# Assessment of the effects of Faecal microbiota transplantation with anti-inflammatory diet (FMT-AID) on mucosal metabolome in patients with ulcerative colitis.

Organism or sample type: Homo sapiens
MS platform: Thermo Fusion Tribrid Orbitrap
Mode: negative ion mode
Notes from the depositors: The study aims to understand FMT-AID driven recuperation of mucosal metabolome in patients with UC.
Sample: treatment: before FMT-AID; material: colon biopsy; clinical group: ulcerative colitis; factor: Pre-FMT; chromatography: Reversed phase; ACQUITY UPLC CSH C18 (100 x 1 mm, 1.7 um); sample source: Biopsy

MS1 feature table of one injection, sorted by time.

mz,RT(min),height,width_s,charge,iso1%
221.987,10.05,1.1e4,36,-,-
275.165,10.08,8.7e4,7,-,-
470.324,10.08,3.0e4,7,-,-
539.280,10.08,2.9e4,7,-,-
422.132,10.08,1.9e4,18,-,-
325.238,10.08,1.8e4,23,-,-
303.136,10.08,1.6e4,46,-,-
160.935,10.08,1.3e4,29,-,-
240.132,10.08,1.1e4,16,-,-
483.296,10.08,9.6e3,20,-,-
271.192,10.11,6.6e4,7,-,-
491.277,10.11,5.8e4,12,-,-
470.349,10.11,4.8e4,11,-,-
367.192,10.11,4.4e4,9,-,-
430.296,10.11,4.1e4,5,-,-
281.249,10.11,3.7e4,7,-,-
283.192,10.11,3.3e4,11,-,-
253.083,10.11,2.8e4,9,-,-
336.160,10.11,2.4e4,86,-,-
115.923,10.11,1.4e4,9,-,-
281.143,10.11,1.2e4,57,-,-
165.019,10.11,1.1e4,41,-,-
391.270,10.14,6.8e4,9,-,-
247.170,10.14,6.5e4,7,-,-
347.200,10.14,5.4e4,9,-,-
365.270,10.14,2.7e4,7,-,-
398.132,10.14,1.3e4,9,-,-
551.305,10.14,1.2e4,50,-,-
112.999,10.14,1.2e4,27,-,-
112.023,10.14,8.9e3,25,-,-
516.294,10.17,5.7e4,9,-,-
389.237,10.17,4.7e4,16,-,-
645.340,10.17,4.2e4,9,-,-
257.212,10.17,3.7e4,9,-,-
255.197,10.17,1.5e4,9,-,-
184.916,10.17,1.3e4,39,-,-
302.634,10.20,4.0e4,77,-,-
497.295,10.20,2.5e4,77,-,-
544.377,10.20,2.1e4,29,-,-
377.210,10.20,1.9e4,12,-,-
748.514,10.20,1.7e4,39,-,-
835.535,10.20,1.6e4,36,-,-
418.244,10.20,1.3e4,68,-,-
507.315,10.20,1.1e4,16,-,-
834.529,10.20,1.1e4,14,-,-
207.103,10.20,1.0e4,12,-,-
112.972,10.20,8.6e3,14,-,-
619.289,10.23,1.1e5,80,-,-
449.268,10.23,8.1e4,130,-,-
788.546,10.23,7.4e4,68,-,-
328.162,10.23,7.0e4,59,-,-
483.273,10.23,6.5e4,139,-,-
556.331,10.23,5.0e4,53,1,36
427.164,10.23,4.3e4,16,1,24
571.289,10.23,4.3e4,66,-,-
786.530,10.23,4.0e4,69,-,-
666.060,10.23,3.9e4,128,-,-
495.279,10.23,3.2e4,75,-,-
597.305,10.23,3.0e4,61,-,-
466.166,10.23,2.9e4,16,-,-
365.140,10.23,2.8e4,34,-,-
600.324,10.23,2.5e4,45,-,-
311.179,10.23,2.5e4,59,-,-
371.200,10.23,2.3e4,11,-,-
333.136,10.23,2.2e4,34,-,-
325.196,10.23,2.1e4,14,-,-
812.546,10.23,1.7e4,68,-,-
811.533,10.23,1.4e4,41,-,-
790.552,10.23,1.4e4,27,-,-
262.912,10.23,1.3e4,20,-,-
487.237,10.23,1.3e4,34,-,-
462.269,10.23,1.2e4,53,-,-
627.373,10.23,1.2e4,12,-,-
409.191,10.23,1.2e4,14,-,-
533.288,10.23,1.1e4,16,-,-
528.310,10.23,9.9e3,11,-,-
260.902,10.23,9.9e3,12,-,-
424.255,10.23,9.8e3,21,-,-
493.225,10.23,9.6e3,12,-,-
523.347,10.23,8.9e3,18,-,-
467.349,10.26,9.4e4,7,-,-
525.303,10.26,6.2e4,50,1,18
363.254,10.26,5.1e4,9,-,-
437.268,10.26,3.8e4,121,-,-
337.239,10.26,3.6e4,27,-,-
229.181,10.26,3.1e4,16,-,-
304.914,10.26,2.7e4,21,-,-
309.153,10.26,2.7e4,77,-,-
408.161,10.26,2.4e4,18,-,-
531.273,10.26,2.0e4,139,-,-
172.958,10.26,1.7e4,7,-,-
369.228,10.26,1.6e4,11,-,-
606.275,10.26,1.5e4,43,-,-
447.144,10.26,1.4e4,16,-,-
468.281,10.26,1.4e4,114,-,-
506.197,10.26,1.3e4,16,-,-
750.546,10.26,1.3e4,32,-,-
557.289,10.26,1.3e4,36,-,-
299.160,10.26,1.0e4,21,-,-
138.056,10.26,1.0e4,23,-,-
